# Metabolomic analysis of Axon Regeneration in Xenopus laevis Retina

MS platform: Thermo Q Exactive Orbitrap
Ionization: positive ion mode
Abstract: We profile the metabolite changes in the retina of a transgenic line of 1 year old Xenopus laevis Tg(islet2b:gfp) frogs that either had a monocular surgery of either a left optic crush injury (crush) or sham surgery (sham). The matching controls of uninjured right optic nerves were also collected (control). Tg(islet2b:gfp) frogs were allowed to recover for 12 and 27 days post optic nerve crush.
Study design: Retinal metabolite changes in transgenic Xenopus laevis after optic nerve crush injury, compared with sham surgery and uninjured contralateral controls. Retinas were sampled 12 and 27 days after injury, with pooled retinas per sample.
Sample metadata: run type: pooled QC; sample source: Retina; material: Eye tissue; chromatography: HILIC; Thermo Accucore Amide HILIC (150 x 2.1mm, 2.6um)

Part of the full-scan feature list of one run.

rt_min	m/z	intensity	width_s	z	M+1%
2.96	337.2458	1.5e5	9	-	-
2.96	218.1900	1.5e5	9	-	-
2.96	328.3203	1.5e5	7	-	-
2.96	313.1979	1.5e5	8	-	-
2.96	460.3106	1.5e5	26	-	-
2.96	119.1180	1.5e5	9	-	-
2.96	172.1693	1.5e5	6	-	-
2.96	342.1011	1.5e5	15	-	-
2.96	111.0555	1.4e5	23	-	-
2.96	252.1437	1.4e5	30	-	-
2.96	242.2474	1.4e5	9	-	-
2.96	776.5574	1.4e5	28	-	-
2.96	309.2459	1.2e5	43	-	-
2.96	786.5054	1.2e5	16	-	-
2.96	368.2883	1.1e5	17	-	-
2.96	206.1900	1.1e5	14	-	-
2.96	327.3001	1.0e5	4	-	-
2.96	110.0715	1.0e5	17	-	-
2.96	665.4652	1.0e5	24	-	-
2.96	278.0806	9.5e4	8	-	-
2.96	212.2005	9.3e4	36	-	-
2.96	524.3153	9.2e4	12	-	-
2.96	299.2687	9.1e4	31	-	-
2.96	356.2787	8.8e4	7	-	-
2.96	192.1227	8.6e4	13	-	-
2.96	334.2734	8.6e4	8	-	-
2.96	119.0855	8.2e4	6	-	-
2.98	748.5263	2.9e5	21	-	-
2.98	138.0426	2.7e5	26	-	-
2.98	156.1381	2.0e5	36	-	-
2.98	762.5055	1.5e5	28	-	-
2.98	273.0838	1.4e5	22	-	-
2.98	389.3001	1.3e5	13	-	-
2.98	393.2852	1.3e5	38	-	-
2.98	214.2525	1.3e5	24	-	-
2.98	750.5426	1.1e5	24	-	-
3.00	83.0565	2.0e5	19	-	-
3.00	183.1004	8.7e4	24	-	-
3.01	907.6020	2.4e5	3	-	-
3.01	788.5213	1.7e5	18	-	-
3.01	83.0676	1.3e5	6	-	-
3.01	97.6173	1.3e5	12	-	-
3.03	766.5380	2.7e5	23	1	51
3.03	83.0406	1.2e5	12	-	-
3.05	452.2666	3.7e5	16	-	-
3.05	488.3572	3.5e5	17	1	29
3.05	284.3402	3.4e5	6	-	-
3.05	428.3726	2.9e5	16	1	25
3.05	239.1484	2.7e5	19	-	-
3.05	522.3184	1.7e5	16	-	-
3.05	768.5530	1.4e5	22	-	-
3.05	749.5295	1.3e5	22	-	-
3.07	664.4617	2.6e5	25	-	-
3.07	227.1538	2.4e5	14	-	-
3.07	738.5055	1.4e5	20	-	-
3.08	313.3205	7.6e5	37	1	20
3.08	258.2786	7.1e5	21	-	-
3.08	285.2894	6.2e5	40	1	19
3.08	139.1228	4.6e5	47	-	-
3.08	212.1431	3.1e5	15	-	-
3.08	408.2442	2.1e5	12	-	-
3.08	244.2631	1.6e5	23	-	-
3.08	536.3641	1.4e5	17	-	-
3.08	229.2715	1.4e5	21	-	-
3.08	336.2736	1.4e5	39	-	-
3.08	528.3286	1.3e5	19	-	-
3.08	167.1540	1.2e5	23	-	-
3.08	274.2735	1.2e5	31	-	-
3.08	752.5140	1.1e5	14	-	-
3.08	508.3328	1.1e5	7	-	-
3.08	796.5400	1.1e5	10	-	-
3.08	350.1660	9.5e4	19	-	-
3.08	190.1587	8.8e4	14	-	-
3.08	354.2842	8.6e4	14	-	-
3.08	99.0556	8.6e4	57	-	-
3.08	709.4912	8.4e4	10	-	-
3.08	403.1925	8.2e4	10	-	-
3.10	402.3570	3.7e5	13	1	23
3.10	278.0666	3.6e5	21	-	-
3.10	285.3275	2.5e5	8	-	-
3.10	334.2864	2.0e5	16	-	-
3.10	430.3882	2.0e5	15	-	-
3.10	101.1076	1.8e5	50	-	-
3.10	266.1956	1.2e5	27	-	-
3.10	294.2269	1.2e5	23	-	-
3.12	369.3831	2.4e5	14	-	-
3.12	92.7316	1.4e5	24	-	-
3.12	278.2321	9.5e4	26	-	-
3.14	228.2318	9.7e5	14	1	17
3.14	271.2737	9.2e5	40	-	-
3.14	124.0869	7.4e5	17	-	-
3.14	182.1901	7.1e5	24	1	12
3.14	256.2629	4.0e5	21	-	-
3.14	196.2057	3.7e5	25	-	-
3.14	155.1176	2.8e5	84	-	-
3.14	193.1333	2.7e5	45	-	-
3.14	236.1502	2.5e5	25	-	-
3.14	322.1348	2.4e5	20	-	-
3.14	233.1743	2.3e5	96	-	-
3.14	148.0965	2.2e5	81	-	-
3.14	217.0773	1.8e5	24	-	-
3.14	635.3657	1.8e5	15	-	-
3.14	169.1697	1.5e5	15	-	-
3.14	198.1274	1.4e5	19	-	-
3.14	82.0422	1.4e5	103	-	-
3.14	511.0846	1.4e5	34	-	-
3.14	364.3412	1.1e5	25	-	-
3.14	259.2821	1.1e5	28	-	-
3.14	440.2667	1.0e5	63	-	-
3.14	602.2361	9.9e4	15	-	-
3.14	208.1692	9.4e4	4	-	-
3.14	355.1238	9.1e4	31	-	-
3.14	75.0940	8.4e4	17	-	-
3.14	178.1588	8.2e4	20	-	-
3.15	299.3050	9.9e5	40	1	16
3.15	95.0243	6.0e5	102	-	-
3.15	599.3889	5.2e5	18	1	41
3.15	230.2474	4.1e5	16	1	15
3.15	277.0771	4.1e5	37	-	-
3.15	80.0500	2.7e5	102	-	-
3.15	557.1783	2.7e5	12	1	34
3.15	350.3257	2.4e5	26	-	-
3.15	295.0877	1.6e5	41	-	-
3.15	244.2267	1.3e5	16	-	-
3.15	278.5683	1.3e5	22	-	-
3.15	153.1384	1.3e5	9	-	-
3.15	199.1802	1.1e5	10	-	-
3.15	286.2734	9.6e4	18	-	-
3.15	374.3258	9.1e4	10	-	-
3.17	360.2371	2.0e5	18	-	-
3.17	250.1042	1.4e5	10	-	-
3.17	188.1642	1.2e5	22	-	-
3.17	97.7290	1.1e5	4	-	-
3.17	550.2706	8.9e4	10	-	-
3.19	207.1588	8.3e4	18	-	-
3.20	762.5902	1.1e6	4	-	-
3.20	81.3938	4.4e5	3	-	-
3.20	718.5735	4.4e5	4	-	-
3.20	704.5212	4.4e5	4	-	-
3.20	84.5084	4.3e5	3	-	-
3.20	107.0606	8.7e4	119	-	-
3.22	94.0655	2.0e5	46	-	-
3.22	149.0820	1.6e5	109	-	-
3.22	89.7285	1.3e5	15	-	-
3.22	858.5970	8.8e4	18	-	-
3.24	852.5519	8.7e5	18	1	53
3.24	906.5988	5.8e5	19	1	61
3.24	908.6151	3.9e5	20	1	67
3.24	346.2216	3.1e5	22	-	-
3.24	828.5522	2.7e5	20	-	-
3.24	97.6175	2.2e5	17	-	-
3.24	818.5681	1.5e5	17	1	61
3.24	92.5081	1.2e5	4	-	-
3.24	97.7289	1.2e5	4	-	-
3.24	92.8435	1.2e5	5	-	-
3.24	97.8414	9.4e4	10	-	-
3.24	228.1015	8.8e4	8	-	-
3.24	189.1383	8.6e4	15	-	-
3.26	818.6041	3.6e5	18	-	-
3.26	304.2476	1.5e5	63	-	-
3.27	854.5682	8.6e5	19	1	65
3.27	830.5681	6.1e5	18	1	55
3.27	89.6176	5.9e5	19	-	-
3.27	89.7291	2.7e5	17	-	-
3.27	826.5364	1.8e5	16	1	54
3.27	89.3937	1.6e5	18	-	-
3.27	820.5841	1.5e5	17	-	-
3.27	92.5082	1.4e5	14	-	-
3.27	554.2866	1.3e5	19	-	-
3.27	794.6044	1.3e5	18	1	63
3.29	197.1645	1.3e5	24	-	-
3.31	781.5556	1.2e6	18	-	-
3.31	92.7322	3.1e5	17	-	-
3.31	819.6075	2.1e5	18	-	-
3.31	790.5728	1.8e5	17	1	51
3.31	802.5367	1.7e5	15	1	43
3.31	829.5555	1.7e5	17	-	-
3.31	92.8436	1.6e5	15	-	-
3.31	67.0297	1.5e5	98	-	-
3.31	86.0241	1.0e5	88	-	-
3.31	766.5730	9.3e4	17	-	-
3.33	136.0504	4.2e5	122	-	-
3.33	83.0570	2.4e5	4	-	-
3.33	728.5208	9.2e4	19	-	-
3.34	142.1224	1.8e5	24	-	-
3.34	744.5523	1.0e5	14	-	-
3.34	124.0760	1.0e5	64	-	-
3.36	730.5365	1.3e6	17	1	44
3.36	808.5824	1.1e6	19	1	71
3.36	778.5365	6.4e5	18	1	46
3.36	784.5850	4.6e5	16	1	50
3.36	756.5524	4.6e5	16	1	54
3.36	792.5888	3.9e5	18	1	46
3.36	155.1540	2.9e5	26	-	-
3.36	746.5683	2.7e5	15	1	47
3.36	79.0296	2.1e5	85	-	-
3.36	822.5988	1.0e5	15	-	-
3.36	86.7270	9.6e4	16	-	-
3.36	821.5867	8.9e4	16	-	-
3.38	782.5691	1.1e6	19	1	51
